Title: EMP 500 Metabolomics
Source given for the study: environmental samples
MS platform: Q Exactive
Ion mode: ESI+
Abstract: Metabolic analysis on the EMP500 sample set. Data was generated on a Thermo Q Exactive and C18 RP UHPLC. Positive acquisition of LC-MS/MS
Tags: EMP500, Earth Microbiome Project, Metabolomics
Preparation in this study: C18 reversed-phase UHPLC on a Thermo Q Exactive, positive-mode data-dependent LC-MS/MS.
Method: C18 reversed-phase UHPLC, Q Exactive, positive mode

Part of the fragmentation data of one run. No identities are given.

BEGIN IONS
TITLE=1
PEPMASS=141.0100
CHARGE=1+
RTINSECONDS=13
58.954 9
82.014 12
100.024 100
101.025 7
117.991 25
118.035 34
136.001 17
138.001 4
END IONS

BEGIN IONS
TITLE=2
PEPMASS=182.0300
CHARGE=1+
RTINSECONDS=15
58.954 6
99.980 8
117.991 100
136.001 86
137.002 6
141.006 11
159.017 10
END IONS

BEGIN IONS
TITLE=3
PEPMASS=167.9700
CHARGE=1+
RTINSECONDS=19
64.016 13
84.960 69
100.024 19
102.970 16
105.003 8
110.009 9
118.035 10
120.981 6
128.019 100
133.035 5
145.035 6
146.030 27
151.001 6
END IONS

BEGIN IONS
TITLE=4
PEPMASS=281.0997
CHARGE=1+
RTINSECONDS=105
67.055 13
70.065 12
72.081 12
81.034 18
85.028 11
86.097 20
91.054 11
95.049 25
103.039 15
107.049 11
109.065 12
111.044 11
120.081 12
121.065 12
123.044 13
137.060 13
189.091 11
203.106 11
237.111 10
263.090 10
263.126 13
281.100 100
END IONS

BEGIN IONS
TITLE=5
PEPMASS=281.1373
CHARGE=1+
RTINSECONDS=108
57.034 9
67.055 13
81.034 12
81.070 11
83.049 9
86.097 14
93.070 12
95.049 18
103.039 17
105.070 9
107.049 12
109.065 11
120.081 13
123.044 15
137.060 12
147.081 11
161.096 10
187.097 11
203.107 10
213.113 13
217.038 10
281.136 100
END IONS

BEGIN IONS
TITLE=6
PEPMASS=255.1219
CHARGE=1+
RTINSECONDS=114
81.034 16
93.070 13
101.060 17
121.065 15
124.076 19
129.055 18
135.081 25
137.060 12
145.065 12
149.096 16
159.081 13
163.076 23
163.112 12
177.091 25
181.085 20
194.154 14
195.101 14
205.086 20
223.096 17
236.164 20
237.112 19
255.120 100
END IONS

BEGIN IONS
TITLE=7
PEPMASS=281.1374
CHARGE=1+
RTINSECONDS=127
67.055 19
71.049 19
79.054 22
81.034 21
81.070 29
91.054 20
93.070 24
95.049 41
95.086 42
105.070 21
107.049 26
109.065 26
111.044 22
119.086 20
123.081 33
137.060 21
147.081 20
185.097 24
203.107 20
249.149 24
263.127 24
281.136 100
END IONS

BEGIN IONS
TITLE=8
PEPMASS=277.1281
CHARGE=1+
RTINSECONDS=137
58.066 79
69.034 100
79.054 46
81.070 62
83.049 47
87.044 90
93.070 56
95.049 52
95.086 37
105.070 62
107.049 41
107.086 46
109.065 53
117.070 38
119.086 51
121.065 47
131.086 45
137.060 38
137.096 51
157.101 41
217.087 45
259.133 57
END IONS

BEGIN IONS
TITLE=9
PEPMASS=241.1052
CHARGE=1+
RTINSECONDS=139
67.055 7
81.070 9
93.070 10
97.065 8
107.086 11
109.065 8
119.086 7
121.065 7
121.101 11
123.081 7
125.096 7
131.086 8
135.080 7
141.053 11
145.102 8
149.097 10
159.117 6
163.076 8
163.112 9
205.123 11
223.133 10
241.105 100
END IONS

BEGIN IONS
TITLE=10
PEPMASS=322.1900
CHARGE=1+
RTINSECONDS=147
81.070 100
83.049 56
93.070 69
95.049 75
95.086 70
97.065 56
105.070 64
107.049 57
107.086 58
109.065 93
109.101 56
111.044 54
119.086 57
121.065 67
123.081 57
125.060 54
135.081 57
137.060 88
151.076 55
161.096 58
304.191 58
305.175 58
END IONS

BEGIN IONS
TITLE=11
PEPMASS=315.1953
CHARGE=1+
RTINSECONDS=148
79.055 10
81.070 15
93.070 12
95.049 24
95.086 9
105.070 11
107.086 18
109.065 10
119.086 12
121.101 10
123.081 10
131.086 12
133.102 9
135.081 22
145.101 10
149.096 11
157.102 10
159.117 12
177.091 17
259.133 19
297.185 13
315.197 100
END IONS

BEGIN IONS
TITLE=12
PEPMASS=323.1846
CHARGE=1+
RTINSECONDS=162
69.034 7
69.070 7
79.055 7
81.070 11
83.049 16
93.070 9
95.049 9
95.086 10
97.065 9
101.060 15
107.086 7
109.065 14
109.101 28
111.044 8
119.086 8
123.081 9
131.086 8
135.081 8
151.076 9
287.165 8
305.174 17
323.183 100
END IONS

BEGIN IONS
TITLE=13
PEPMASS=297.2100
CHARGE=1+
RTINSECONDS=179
67.055 69
69.070 57
71.049 63
79.054 66
81.070 100
91.054 53
93.070 87
95.086 92
105.070 58
107.086 68
109.101 68
111.081 97
119.086 56
121.101 52
123.081 72
131.086 65
135.080 59
139.075 54
145.101 59
191.107 63
247.169 70
261.148 55
END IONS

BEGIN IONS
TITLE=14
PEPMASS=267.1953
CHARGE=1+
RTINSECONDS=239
57.070 37
67.055 27
69.070 19
71.050 19
71.086 23
79.055 21
81.070 38
85.065 36
93.070 32
95.086 49
99.081 22
107.086 29
109.065 22
109.101 21
119.086 21
121.101 27
123.081 33
133.101 26
137.096 56
151.112 37
249.185 100
267.199 100
END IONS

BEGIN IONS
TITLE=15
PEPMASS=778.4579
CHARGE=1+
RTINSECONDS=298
55.055 8
83.049 100
101.060 27
115.075 18
183.102 35
201.112 7
215.128 5
END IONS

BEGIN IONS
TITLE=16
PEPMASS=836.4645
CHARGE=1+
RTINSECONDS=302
55.055 8
69.034 10
83.049 100
101.060 24
115.075 12
169.086 8
183.102 20
201.112 4
END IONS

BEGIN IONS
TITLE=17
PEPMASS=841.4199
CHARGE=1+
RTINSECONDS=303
83.049 6
123.042 8
209.079 24
223.094 100
227.089 15
237.110 30
241.105 21
309.130 35
323.146 92
324.150 7
327.141 16
337.162 33
341.158 14
409.184 12
423.199 29
427.194 11
437.215 16
441.210 7
523.252 11
527.247 7
537.268 6
841.419 12
END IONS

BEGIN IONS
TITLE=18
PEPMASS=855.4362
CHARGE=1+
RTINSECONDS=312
83.049 7
123.042 8
141.052 5
223.095 100
237.110 35
241.105 31
323.147 100
324.150 6
337.163 46
341.158 24
423.199 25
437.215 33
441.211 20
523.254 5
537.269 16
541.263 11
637.321 4
855.440 10
END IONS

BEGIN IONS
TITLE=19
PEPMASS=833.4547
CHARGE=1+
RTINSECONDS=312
55.055 9
83.049 100
101.060 23
115.076 13
183.102 24
201.112 5
END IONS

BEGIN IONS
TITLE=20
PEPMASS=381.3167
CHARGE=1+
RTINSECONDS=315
57.070 37
69.070 87
71.086 30
81.070 96
83.086 41
93.070 38
95.086 100
97.065 40
97.101 31
105.070 29
107.086 40
109.065 54
109.101 88
119.086 29
121.101 45
123.117 40
133.101 51
145.101 36
157.101 32
159.117 31
269.191 42
363.302 56
END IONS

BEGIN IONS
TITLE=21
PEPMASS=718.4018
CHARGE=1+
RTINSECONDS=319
55.055 6
83.049 100
101.060 18
183.102 28
201.113 4
END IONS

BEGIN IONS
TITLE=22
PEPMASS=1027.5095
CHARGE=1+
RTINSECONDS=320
83.049 17
209.079 59
223.095 100
227.089 5
237.110 21
241.105 30
295.115 17
309.131 80
323.147 86
327.141 12
337.163 24
341.158 17
395.170 9
409.185 37
423.201 27
509.233 10
523.251 10
527.246 5
END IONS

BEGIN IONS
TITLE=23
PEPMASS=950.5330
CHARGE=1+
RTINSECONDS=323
55.055 7
83.049 100
101.060 22
115.075 12
183.102 29
201.112 5
END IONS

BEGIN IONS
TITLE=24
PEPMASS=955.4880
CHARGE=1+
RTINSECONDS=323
83.049 8
123.042 7
223.095 99
224.098 4
237.110 29
241.105 25
323.147 100
324.151 7
337.162 35
341.158 22
423.199 28
437.215 20
441.210 12
523.251 7
537.268 12
541.262 9
637.321 6
END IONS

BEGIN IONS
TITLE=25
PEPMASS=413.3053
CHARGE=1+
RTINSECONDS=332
55.055 31
57.070 54
69.070 100
71.086 27
81.070 81
83.086 95
93.070 24
95.086 88
97.065 61
97.101 30
107.086 47
109.065 48
109.101 64
119.086 27
121.101 45
123.117 87
133.101 23
147.117 23
149.133 28
161.133 21
395.335 38
413.301 55
END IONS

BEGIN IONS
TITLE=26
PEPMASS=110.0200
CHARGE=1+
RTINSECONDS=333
77.999 8
87.004 100
88.004 6
96.009 10
END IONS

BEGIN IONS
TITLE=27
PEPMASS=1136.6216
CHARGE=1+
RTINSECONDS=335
55.055 7
69.034 7
83.049 100
101.060 18
115.075 9
169.086 8
183.102 26
201.112 5
END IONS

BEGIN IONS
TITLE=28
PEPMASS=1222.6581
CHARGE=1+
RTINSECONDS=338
55.055 4
69.034 15
83.049 100
101.060 17
115.075 11
169.087 15
183.102 25
END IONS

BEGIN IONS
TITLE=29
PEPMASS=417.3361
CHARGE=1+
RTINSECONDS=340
55.055 13
57.071 17
69.070 24
80.948 8
81.070 30
83.086 19
93.070 8
95.085 40
97.101 12
107.085 14
109.101 31
121.101 18
123.117 17
135.117 13
137.133 21
147.117 13
159.117 13
163.149 15
177.164 7
191.180 20
399.324 28
417.333 100
END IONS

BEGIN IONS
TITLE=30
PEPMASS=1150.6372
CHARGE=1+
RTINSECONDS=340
55.055 7
83.049 100
101.060 19
115.076 10
183.102 33
201.112 6
283.154 4
END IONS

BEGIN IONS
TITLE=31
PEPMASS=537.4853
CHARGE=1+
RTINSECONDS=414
281.295 33
282.279 100
299.306 19
537.484 61
END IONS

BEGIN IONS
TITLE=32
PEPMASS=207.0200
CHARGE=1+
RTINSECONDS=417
80.948 37
83.061 12
115.964 100
124.087 23
133.975 49
148.087 19
149.071 8
165.114 79
165.991 9
166.098 22
184.002 16
190.098 9
END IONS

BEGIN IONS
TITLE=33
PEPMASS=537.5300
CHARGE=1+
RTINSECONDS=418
80.948 5
281.295 33
282.279 100
299.306 21
END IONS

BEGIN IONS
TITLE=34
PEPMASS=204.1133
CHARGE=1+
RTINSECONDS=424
90.977 5
121.018 4
121.076 5
139.028 16
162.043 100
162.103 9
162.907 5
176.119 4
204.112 38
END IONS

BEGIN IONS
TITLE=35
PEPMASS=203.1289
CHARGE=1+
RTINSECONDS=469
59.029 5
72.921 7
82.945 11
90.977 12
121.017 9
121.077 8
122.072 10
162.043 77
162.103 41
162.908 12
162.999 11
186.104 17
203.133 100
END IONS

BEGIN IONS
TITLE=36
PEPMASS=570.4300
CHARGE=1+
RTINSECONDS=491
75.980 6
80.948 100
82.945 36
90.977 14
164.920 15
165.889 7
184.890 10
208.892 13
216.924 13
218.239 9
242.847 9
508.196 9
528.466 7
END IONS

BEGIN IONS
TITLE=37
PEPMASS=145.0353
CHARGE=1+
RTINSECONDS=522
84.960 100
99.044 5
102.970 23
120.981 11
121.966 15
122.019 50
END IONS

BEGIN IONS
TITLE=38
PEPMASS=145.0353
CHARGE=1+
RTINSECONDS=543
84.960 100
99.044 8
102.970 24
120.981 11
121.966 6
122.019 46
END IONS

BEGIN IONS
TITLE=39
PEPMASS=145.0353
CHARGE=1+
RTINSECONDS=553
84.960 100
97.008 4
99.044 7
102.970 25
120.981 11
121.966 5
122.019 59
END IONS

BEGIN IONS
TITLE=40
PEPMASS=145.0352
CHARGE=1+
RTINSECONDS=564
84.960 100
99.044 6
102.970 24
120.981 12
121.966 4
122.019 51
END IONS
